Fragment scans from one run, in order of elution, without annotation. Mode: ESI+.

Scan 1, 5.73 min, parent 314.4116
BEGIN PEAKS
121.095   577
123.115   500
141.064   640
167.142   563
169.126   602
177.071   154
203.187   525
220.945   538
223.092   410
253.171   500
253.254   602
273.099   77
278.269   538
279.219   551
282.090   819
295.205   577
296.296   999
297.315   628
299.167   474
END PEAKS

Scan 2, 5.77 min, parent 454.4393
BEGIN PEAKS
95.078   247
155.191   673
203.195   561
227.134   438
255.229   999
255.297   393
256.229   370
257.084   359
257.230   370
267.173   382
277.211   336
319.077   539
330.885   404
350.015   404
376.686   79
394.233   404
406.094   516
413.259   494
447.241   426
END PEAKS

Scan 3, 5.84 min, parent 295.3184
BEGIN PEAKS
110.915   344
132.980   540
140.911   917
142.113   606
143.116   720
146.023   98
160.127   835
160.196   328
161.134   540
193.135   704
224.938   671
225.144   655
226.947   868
227.134   491
253.938   999
275.211   278
277.207   638
293.147   606
293.241   933
END PEAKS

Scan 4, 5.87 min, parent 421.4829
BEGIN PEAKS
166.059   720
195.078   508
209.006   704
263.075   672
293.969   622
295.195   491
296.051   851
296.297   639
299.026   508
304.265   802
318.272   639
336.962   999
337.927   557
340.209   524
342.654   720
357.136   606
363.354   753
364.157   491
389.248   933
396.109   720
419.288   688
419.403   737
END PEAKS

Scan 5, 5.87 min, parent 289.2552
BEGIN PEAKS
128.019   535
144.103   479
148.893   999
178.031   746
219.157   774
233.086   802
271.120   605
273.211   563
287.068   661
END PEAKS

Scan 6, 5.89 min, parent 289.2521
BEGIN PEAKS
144.106   999
162.938   559
177.029   576
196.962   592
207.063   542
230.053   863
233.091   812
234.092   762
234.142   390
235.930   322
244.263   880
246.964   643
251.156   406
253.131   846
268.118   203
287.071   491
287.162   525
287.210   643
END PEAKS

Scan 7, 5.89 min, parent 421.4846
BEGIN PEAKS
126.058   500
184.942   578
190.113   526
254.142   486
254.227   670
255.066   460
281.122   473
289.148   657
290.276   802
296.300   486
297.303   578
306.185   697
323.139   473
329.065   500
335.193   578
349.964   578
363.345   999
374.701   644
381.025   578
397.128   697
400.175   513
419.232   657
END PEAKS

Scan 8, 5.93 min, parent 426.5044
BEGIN PEAKS
132.987   604
163.001   530
188.097   691
219.988   555
273.175   568
279.050   789
289.131   555
291.195   481
299.725   568
307.262   999
314.996   543
316.952   543
330.083   740
342.201   530
343.130   481
344.229   604
357.147   469
363.155   691
363.257   481
406.183   518
411.320   530
424.344   481
END PEAKS

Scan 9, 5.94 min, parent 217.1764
BEGIN PEAKS
102.093   902
168.922   645
181.114   693
182.074   999
183.079   709
185.082   725
207.134   806
END PEAKS

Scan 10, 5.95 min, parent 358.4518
BEGIN PEAKS
85.024   258
120.996   429
135.003   273
146.088   226
153.054   336
187.026   367
206.931   289
248.737   226
269.251   999
274.901   336
291.155   312
295.206   226
314.820   281
322.206   531
324.109   226
338.329   383
339.875   359
341.205   219
342.304   258
346.944   242
351.130   250
356.414   422
END PEAKS

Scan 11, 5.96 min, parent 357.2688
BEGIN PEAKS
123.118   559
134.998   535
227.065   535
229.028   523
234.142   487
239.202   678
258.045   511
270.236   582
271.136   487
284.276   523
289.147   582
296.280   511
297.302   737
314.191   999
315.188   487
316.128   678
332.203   689
333.198   904
338.340   987
341.304   535
355.334   511
355.362   630
END PEAKS

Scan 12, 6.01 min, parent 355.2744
BEGIN PEAKS
116.017   149
142.930   149
142.948   187
156.137   133
203.085   133
203.170   158
209.055   161
226.203   139
273.129   142
294.225   149
297.171   161
309.148   177
313.180   999
314.184   354
322.285   139
331.190   310
332.211   139
334.184   136
338.342   259
342.971   149
349.711   152
355.272   187
END PEAKS

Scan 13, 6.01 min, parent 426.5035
BEGIN PEAKS
105.107   623
158.962   341
223.196   470
248.097   458
250.189   435
261.055   623
268.049   529
269.210   576
285.139   482
292.222   364
293.247   400
307.257   999
314.301   435
337.718   623
339.172   341
357.151   505
359.879   341
369.133   400
387.108   364
408.320   341
409.176   353
409.350   400
END PEAKS

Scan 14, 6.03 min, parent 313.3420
BEGIN PEAKS
78.972   878
106.084   500
107.962   878
132.983   500
150.915   999
171.005   465
181.058   689
198.128   482
201.023   878
218.815   947
231.065   224
231.156   706
292.920   293
296.164   500
311.152   878
END PEAKS

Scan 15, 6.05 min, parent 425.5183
BEGIN PEAKS
95.983   61
121.095   59
162.994   58
177.112   59
180.983   99
251.188   61
278.326   61
293.209   65
307.270   61
313.818   85
321.850   64
322.309   999
322.356   59
323.312   276
348.050   90
357.144   163
382.214   71
383.308   62
399.677   58
414.458   79
418.092   69
423.209   58
END PEAKS

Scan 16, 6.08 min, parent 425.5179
BEGIN PEAKS
109.102   394
149.095   292
173.214   241
201.119   321
257.142   299
300.701   321
307.264   671
310.097   241
313.206   270
322.308   999
323.306   510
323.316   408
324.314   284
332.720   306
343.267   328
365.128   321
378.683   365
383.152   401
398.477   321
406.184   357
406.220   292
423.279   255
END PEAKS

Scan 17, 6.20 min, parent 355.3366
BEGIN PEAKS
107.067   999
108.075   239
127.940   213
185.974   193
187.024   270
244.195   250
275.256   442
275.803   234
295.285   208
296.301   177
297.300   265
299.147   203
313.287   219
315.156   198
338.333   203
END PEAKS

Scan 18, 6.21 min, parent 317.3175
BEGIN PEAKS
127.886   159
197.018   296
200.037   259
202.986   143
204.130   238
210.802   106
227.915   201
259.095   132
271.088   211
271.137   296
277.262   243
287.142   264
291.084   227
301.102   280
315.103   248
315.156   159
315.230   999
END PEAKS

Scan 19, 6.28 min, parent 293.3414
BEGIN PEAKS
80.953   343
85.037   226
113.097   273
117.063   312
135.123   289
160.132   601
165.122   312
217.188   289
219.178   281
221.112   421
231.207   328
235.042   304
250.973   359
253.001   289
257.286   351
259.209   226
272.913   320
276.954   257
277.214   999
278.222   601
291.135   414
291.187   406
END PEAKS

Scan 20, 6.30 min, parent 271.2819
BEGIN PEAKS
126.961   763
158.955   818
159.120   890
160.138   999
167.068   818
183.031   636
207.215   381
211.980   454
229.987   781
230.884   563
235.197   763
238.093   872
253.212   763
END PEAKS

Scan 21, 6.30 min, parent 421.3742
BEGIN PEAKS
78.953   146
147.122   131
161.054   150
173.791   168
176.109   139
289.145   150
333.698   179
341.265   999
341.334   157
342.246   175
342.270   277
342.324   197
343.267   179
357.234   164
365.140   197
381.239   171
391.195   131
393.323   146
401.314   160
401.960   135
405.338   146
419.155   157
END PEAKS

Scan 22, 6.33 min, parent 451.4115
BEGIN PEAKS
227.196   599
246.089   637
356.230   937
363.151   525
365.137   437
367.132   387
371.166   874
373.307   387
389.275   387
402.183   612
406.023   424
409.132   412
415.309   387
417.298   375
421.271   674
426.153   537
428.193   474
431.220   537
433.206   387
435.308   500
449.288   999
449.316   412
END PEAKS

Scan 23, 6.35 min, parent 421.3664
BEGIN PEAKS
95.086   170
203.042   226
222.967   160
240.227   184
254.268   179
271.215   104
283.904   207
298.091   203
341.260   999
342.267   561
347.923   127
353.254   184
355.070   127
365.156   160
366.145   42
372.976   212
377.158   90
381.891   127
387.855   94
419.174   146
419.312   155
END PEAKS

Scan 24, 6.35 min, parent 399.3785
BEGIN PEAKS
88.967   238
151.091   210
152.096   252
228.035   145
231.067   149
257.240   187
283.264   191
296.290   107
297.298   89
319.284   999
320.288   131
321.207   163
321.278   79
329.190   191
340.161   145
346.206   205
351.357   126
352.264   65
373.718   163
397.170   177
397.238   159
397.297   159
END PEAKS

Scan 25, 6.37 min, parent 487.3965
BEGIN PEAKS
161.043   312
172.069   291
197.982   333
258.131   340
272.058   326
339.248   354
354.321   284
365.141   305
371.165   389
383.155   576
383.280   291
383.775   354
401.167   999
407.178   382
409.353   319
419.176   541
424.178   312
445.110   298
460.206   298
485.240   319
485.275   396
485.814   347
END PEAKS

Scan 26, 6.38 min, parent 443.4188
BEGIN PEAKS
133.086   92
195.107   115
209.126   113
242.946   123
270.279   115
313.004   131
347.099   90
359.248   95
362.385   143
363.308   999
364.320   336
365.334   90
369.733   113
399.184   110
399.657   143
409.736   90
416.823   108
423.221   90
424.167   123
431.018   120
440.784   95
441.302   97
END PEAKS

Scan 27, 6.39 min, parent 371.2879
BEGIN PEAKS
131.080   232
137.012   274
191.064   232
195.053   422
200.166   281
209.167   267
214.181   338
217.851   267
222.890   436
283.259   999
320.245   281
324.984   387
328.209   232
329.183   401
329.219   232
333.156   246
340.176   309
351.159   253
367.147   246
369.165   464
369.355   570
369.679   366
END PEAKS

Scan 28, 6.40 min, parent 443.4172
BEGIN PEAKS
124.056   203
129.052   199
133.086   186
142.936   165
148.968   195
169.186   190
222.970   178
239.168   178
260.130   190
261.222   212
289.747   186
307.261   199
310.762   199
316.956   195
337.173   182
353.157   169
363.309   999
364.310   618
365.317   271
366.141   174
381.156   169
441.251   377
END PEAKS

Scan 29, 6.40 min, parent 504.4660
BEGIN PEAKS
94.879   691
197.123   708
226.062   890
227.131   672
255.218   708
261.139   781
287.152   890
288.942   763
334.206   999
346.207   654
347.218   636
371.152   818
401.198   781
406.175   745
419.182   872
442.198   654
443.156   636
444.150   745
460.168   745
461.218   745
467.324   672
501.317   672
END PEAKS

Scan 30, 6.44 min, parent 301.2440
BEGIN PEAKS
89.088   330
144.981   252
155.176   480
159.095   291
201.161   299
226.245   244
238.879   260
239.753   393
240.163   330
243.173   252
245.076   999
246.083   511
251.721   338
253.245   275
255.892   260
259.015   362
262.195   299
265.236   220
283.074   362
283.261   425
295.935   228
299.151   330
END PEAKS

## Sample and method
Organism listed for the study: Homo sapiens
Mass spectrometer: maXis
Project: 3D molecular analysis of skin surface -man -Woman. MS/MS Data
